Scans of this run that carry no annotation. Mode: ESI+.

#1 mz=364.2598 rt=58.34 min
vs (> 50 %) | 267.1113
m (4–15 %) | 290.3066
w (≤ 4 %) | 159.1722

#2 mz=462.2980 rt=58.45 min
vs (> 50 %) | 419.4160
m (4–15 %) | 420.1238, 443.7148, 445.4304
w (≤ 4 %) | 433.4477

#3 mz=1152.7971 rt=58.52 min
vs (> 50 %) | 666.9990, 1135.1962
s (15–50 %) | 991.2006
m (4–15 %) | 510.3911, 565.7749, 630.1016, 648.9502, 668.3166, 693.6890, 973.3951

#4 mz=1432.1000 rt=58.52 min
vs (> 50 %) | 728.7869, 729.8062
s (15–50 %) | 390.4263, 391.4404, 702.8788, 703.7477, 704.7668, 730.8449, 952.2021, 953.1675

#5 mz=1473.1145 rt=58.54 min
vs (> 50 %) | 629.7714, 630.7846, 631.7699, 771.8129, 772.8096
s (15–50 %) | 703.7615, 770.7493
m (4–15 %) | 702.8229, 704.8610, 995.1996

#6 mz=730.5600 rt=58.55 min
vs (> 50 %) | 339.2885, 340.2918, 341.2946
m (4–15 %) | 95.0854, 184.0731, 292.2991, 293.3024, 390.2751, 391.2784, 392.2824

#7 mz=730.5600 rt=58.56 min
vs (> 50 %) | 390.4113, 391.4215
s (15–50 %) | 339.4135, 340.4217, 392.4210, 711.8324, 712.8099

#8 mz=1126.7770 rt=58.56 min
vs (> 50 %) | 640.9045, 803.0470
s (15–50 %) | 487.6984, 498.6758, 538.5204, 540.4578, 762.0863, 965.1060, 971.5121, 1109.0546

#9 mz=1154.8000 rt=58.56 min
vs (> 50 %) | 668.9278, 830.1278, 993.1985
s (15–50 %) | 443.9640, 522.5750, 559.9733, 829.1117, 831.3019, 881.0031, 1008.8934

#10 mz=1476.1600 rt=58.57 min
vs (> 50 %) | 629.8182, 632.7882, 633.8052, 771.8569, 772.8408, 774.7574
s (15–50 %) | 630.8005, 631.8156, 702.7380, 773.9373

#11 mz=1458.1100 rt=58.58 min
vs (> 50 %) | 390.4782, 728.7886, 729.8296, 730.8188
s (15–50 %) | 588.8344, 977.1458, 978.1527, 979.2136
m (4–15 %) | 587.8287, 616.0210

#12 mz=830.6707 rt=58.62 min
vs (> 50 %) | 689.7810
s (15–50 %) | 645.7803
m (4–15 %) | 184.1587, 772.8708, 812.9650
w (≤ 4 %) | 185.1214, 246.2803, 575.7289, 668.9666, 813.6399

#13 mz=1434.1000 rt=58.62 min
vs (> 50 %) | 564.7780, 704.8549, 729.9004, 730.8946, 731.8362
s (15–50 %) | 391.6530, 703.7162, 705.8252, 728.9291, 954.1265

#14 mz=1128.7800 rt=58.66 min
vs (> 50 %) | 515.4293, 524.4346, 884.9454, 967.1875, 971.7450, 1096.2397, 1111.2238, 1112.3856
s (15–50 %) | 282.1961, 625.0282

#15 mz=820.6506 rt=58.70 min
vs (> 50 %) | 184.0729, 283.2627
s (15–50 %) | 255.2313, 311.2939
m (4–15 %) | 104.1068
w (≤ 4 %) | 124.9995, 185.0765, 679.5664

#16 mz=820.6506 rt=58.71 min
vs (> 50 %) | 679.8630, 802.8741
s (15–50 %) | 184.1525, 635.8655, 761.8425, 762.9259
m (4–15 %) | 284.0283, 634.9227, 778.0388, 804.0684

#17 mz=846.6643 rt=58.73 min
vs (> 50 %) | 104.1067, 184.0727
s (15–50 %) | 846.6519
m (4–15 %) | 143.9166, 283.2599, 309.2778, 352.6904, 466.2831, 630.6926, 661.6010

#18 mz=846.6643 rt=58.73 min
vs (> 50 %) | 661.8788, 788.8837
s (15–50 %) | 660.8425
m (4–15 %) | 184.2213, 659.8564, 788.1183, 828.8375
w (≤ 4 %) | 663.3470, 705.9248, 787.0430

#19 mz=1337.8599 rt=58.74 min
vs (> 50 %) | 772.9525, 774.0394
s (15–50 %) | 566.8689, 770.9413
m (4–15 %) | 763.7203, 797.8206, 902.5258, 919.0992, 1217.3071, 1328.3927

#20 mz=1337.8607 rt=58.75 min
vs (> 50 %) | 772.9083
s (15–50 %) | 1072.2435
m (4–15 %) | 567.8652, 573.4966, 631.0483, 727.8092, 772.0353, 798.6082, 954.9904, 971.1952

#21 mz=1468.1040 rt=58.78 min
vs (> 50 %) | 728.7263, 740.7552
s (15–50 %) | 390.4067, 746.9572, 989.1125
m (4–15 %) | 339.3782, 599.7293, 720.8894, 747.8959, 951.2133

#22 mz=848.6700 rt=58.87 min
vs (> 50 %) | 790.8934, 830.9950
s (15–50 %) | 184.1441, 663.8730, 789.8966
m (4–15 %) | 184.9711, 662.0635, 665.8116, 763.8031, 788.6589

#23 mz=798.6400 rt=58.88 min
vs (> 50 %) | 184.1915, 657.8357
m (4–15 %) | 655.7996, 656.8929
w (≤ 4 %) | 185.2349

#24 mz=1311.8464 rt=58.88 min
vs (> 50 %) | 746.8606
s (15–50 %) | 566.8185, 788.8973
m (4–15 %) | 580.5627, 745.1475, 745.9899, 771.1694, 784.7574, 803.0305, 1021.1990

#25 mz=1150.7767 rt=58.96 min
vs (> 50 %) | 664.8743, 988.9023
s (15–50 %) | 401.8006, 575.6270, 618.3884, 646.8143, 766.7394, 846.8826, 989.5775, 1133.2966

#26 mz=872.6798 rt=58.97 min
vs (> 50 %) | 687.9110
s (15–50 %) | 687.0499, 814.9280
m (4–15 %) | 184.2012, 617.9894, 685.9966, 813.0803, 814.0157, 854.9658
w (≤ 4 %) | 616.1951

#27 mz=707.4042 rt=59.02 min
vs (> 50 %) | 565.8527, 690.4612
s (15–50 %) | 184.1739, 322.1545, 564.8607, 566.7722, 609.7576
m (4–15 %) | 441.4047, 587.7788, 689.0488

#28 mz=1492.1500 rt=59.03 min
vs (> 50 %) | 746.8755
s (15–50 %) | 605.9551, 702.9247, 721.0024, 760.9333, 772.7742, 788.9738, 789.8835, 930.0205, 1013.2638

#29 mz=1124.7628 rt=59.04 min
vs (> 50 %) | 538.4825
s (15–50 %) | 476.5551, 520.6256, 593.7942, 728.8135, 739.6515, 788.7917, 851.0271, 1001.9703, 1107.3506

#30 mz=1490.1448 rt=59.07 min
vs (> 50 %) | 788.8687
s (15–50 %) | 629.8792, 744.8467, 747.1049, 789.9585, 1011.1644, 1372.5967, 1435.1757
m (4–15 %) | 745.9049, 1471.6624

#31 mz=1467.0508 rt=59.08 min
vs (> 50 %) | 720.9213
s (15–50 %) | 669.0118, 678.6998, 721.8133, 738.1323, 747.0155, 747.9794, 904.2367, 909.0258, 1448.5073

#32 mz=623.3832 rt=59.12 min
vs (> 50 %) | 511.2596
s (15–50 %) | 455.1967, 567.3215
m (4–15 %) | 399.1340

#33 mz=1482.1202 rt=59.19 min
vs (> 50 %) | 728.8098, 754.8076
s (15–50 %) | 365.3852, 390.4307, 977.1814
m (4–15 %) | 613.7677, 728.1746, 753.8253, 976.5311, 1003.2557

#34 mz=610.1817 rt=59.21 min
vs (> 50 %) | 355.0689
s (15–50 %) | 149.0445, 221.0837, 239.0942, 285.0090, 299.0610
m (4–15 %) | 281.0505, 400.9836, 415.0354, 418.9942

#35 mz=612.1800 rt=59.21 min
vs (> 50 %) | 355.0687, 357.0664
s (15–50 %) | 149.0444, 221.0836, 299.0608, 356.0692
m (4–15 %) | 239.0941, 285.0087, 301.0579, 417.0330

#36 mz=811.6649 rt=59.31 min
vs (> 50 %) | 184.2158
s (15–50 %) | 753.7985, 794.9830
m (4–15 %) | 627.7227, 629.9039, 752.8395, 754.8591
w (≤ 4 %) | 628.8445

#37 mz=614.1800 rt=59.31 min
vs (> 50 %) | 357.0661, 359.0640
s (15–50 %) | 149.0443, 221.0833, 223.0796, 287.0058, 301.0577, 355.0678, 356.0685, 358.0666

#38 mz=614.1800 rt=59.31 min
vs (> 50 %) | 357.2334, 358.1950, 359.2421
s (15–50 %) | 355.2174, 356.2672
m (4–15 %) | 283.1922, 373.2518, 581.2929, 596.0851, 597.2297

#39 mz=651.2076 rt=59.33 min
vs (> 50 %) | 595.6785, 632.9106
s (15–50 %) | 592.8812, 594.8391, 633.9719
m (4–15 %) | 419.4284, 560.8180, 591.8688, 615.0704, 619.7853

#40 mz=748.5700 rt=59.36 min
vs (> 50 %) | 184.0728
s (15–50 %) | 185.0765
m (4–15 %) | 186.0770, 607.5546

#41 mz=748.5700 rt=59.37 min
vs (> 50 %) | 607.8040
s (15–50 %) | 184.1697
m (4–15 %) | 185.1112, 605.8643, 606.8456
w (≤ 4 %) | 608.7103

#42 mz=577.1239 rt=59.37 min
vs (> 50 %) | 355.2051, 558.7101, 559.7471
s (15–50 %) | 221.1951, 281.1241, 415.2121
m (4–15 %) | 239.1896, 489.2742, 546.8746, 569.0186

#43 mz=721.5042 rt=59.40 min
vs (> 50 %) | 184.1797, 663.6884
s (15–50 %) | 185.1190, 580.8949, 581.8844
m (4–15 %) | 482.5601, 579.8180, 607.5344, 665.8959
w (≤ 4 %) | 705.7900

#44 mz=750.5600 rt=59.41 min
vs (> 50 %) | 164.0080, 707.4975
s (15–50 %) | 120.9659, 184.0729, 587.5378
m (4–15 %) | 467.2515, 607.3881, 607.5518, 609.5019, 609.5822

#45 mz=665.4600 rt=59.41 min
vs (> 50 %) | 609.5719
s (15–50 %) | 608.6615
m (4–15 %) | 552.5211, 553.5057, 610.1735
w (≤ 4 %) | 607.6708

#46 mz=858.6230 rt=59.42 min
vs (> 50 %) | 196.2372
s (15–50 %) | 246.2338, 673.8502
m (4–15 %) | 195.2253, 196.9216
w (≤ 4 %) | 603.7916, 717.9316, 798.9860

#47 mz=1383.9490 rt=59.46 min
vs (> 50 %) | 1317.7631, 1326.2050
s (15–50 %) | 688.5001, 1001.0997, 1120.8329, 1174.7538, 1338.1387, 1349.9696
m (4–15 %) | 1279.5452, 1376.7101

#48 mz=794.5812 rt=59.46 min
vs (> 50 %) | 184.0727
m (4–15 %) | 164.0077, 631.5584, 646.4098, 653.5392, 676.1401, 735.5356
w (≤ 4 %) | 181.1906, 401.9725, 538.3215

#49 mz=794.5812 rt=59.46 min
vs (> 50 %) | 735.8519, 751.7112
s (15–50 %) | 184.2030, 653.8904
m (4–15 %) | 607.8824, 609.8077, 611.7169, 652.8986, 663.6650, 664.7729

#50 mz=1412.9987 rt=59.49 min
vs (> 50 %) | 1336.7349, 1395.6355
s (15–50 %) | 579.4050, 729.9266, 836.4248, 988.6542, 1107.2211, 1199.0952, 1214.2703, 1310.3003

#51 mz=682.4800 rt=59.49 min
vs (> 50 %) | 664.5157, 665.7045
s (15–50 %) | 341.1622, 376.4654, 400.8241, 513.4269, 612.4087, 626.6764
m (4–15 %) | 366.1170, 523.5093

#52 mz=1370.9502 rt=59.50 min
vs (> 50 %) | 594.9320, 789.0378, 1285.9838
s (15–50 %) | 274.3095, 490.9547, 561.2817, 725.5502, 986.5919, 1193.7377, 1352.1471

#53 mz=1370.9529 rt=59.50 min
vs (> 50 %) | 1297.3087
s (15–50 %) | 594.6957, 753.4886, 916.9988, 1168.1299, 1267.9850
m (4–15 %) | 280.2329, 604.4218, 1100.9045, 1259.4916

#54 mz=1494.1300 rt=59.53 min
vs (> 50 %) | 605.7693, 606.7659, 747.8026
s (15–50 %) | 607.7713, 746.7955, 748.8592
w (≤ 4 %) | 745.7388

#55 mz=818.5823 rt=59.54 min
vs (> 50 %) | 156.1378
s (15–50 %) | 184.0727
m (4–15 %) | 185.0766, 186.0774
w (≤ 4 %) | 106.9118, 187.0807, 495.2529, 607.3846

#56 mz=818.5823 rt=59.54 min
vs (> 50 %) | 633.8341, 663.6309
m (4–15 %) | 184.2387, 185.1115, 186.1708, 631.8834, 664.3585, 677.8873
w (≤ 4 %) | 759.8601, 761.9496

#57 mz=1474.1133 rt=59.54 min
vs (> 50 %) | 605.7955, 606.7609, 746.7327, 747.7872
s (15–50 %) | 728.8688, 729.8077
m (4–15 %) | 588.8500, 607.6673, 970.1500, 998.2504

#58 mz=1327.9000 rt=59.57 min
vs (> 50 %) | 664.7825, 665.7932
s (15–50 %) | 439.3056, 551.6122, 552.5699, 608.6392, 609.6362, 663.7846
m (4–15 %) | 495.4684, 607.6309

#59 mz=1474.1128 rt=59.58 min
vs (> 50 %) | 605.8242
s (15–50 %) | 728.7300, 746.7703
m (4–15 %) | 392.4628, 969.1771, 997.1334
w (≤ 4 %) | 364.4009, 390.4460, 745.5623, 995.1997

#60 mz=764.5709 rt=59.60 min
vs (> 50 %) | 584.8251
s (15–50 %) | 586.8459, 602.8894, 663.8031, 665.7665
m (4–15 %) | 185.1844, 572.8290, 579.8677, 664.8003, 666.6510

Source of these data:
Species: Homo sapiens
Acquired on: LTQ Orbitrap Velos
Material: primary human airway epithelial cells
Treatment: icMERS-CoV infection
Time: 36 h
Method: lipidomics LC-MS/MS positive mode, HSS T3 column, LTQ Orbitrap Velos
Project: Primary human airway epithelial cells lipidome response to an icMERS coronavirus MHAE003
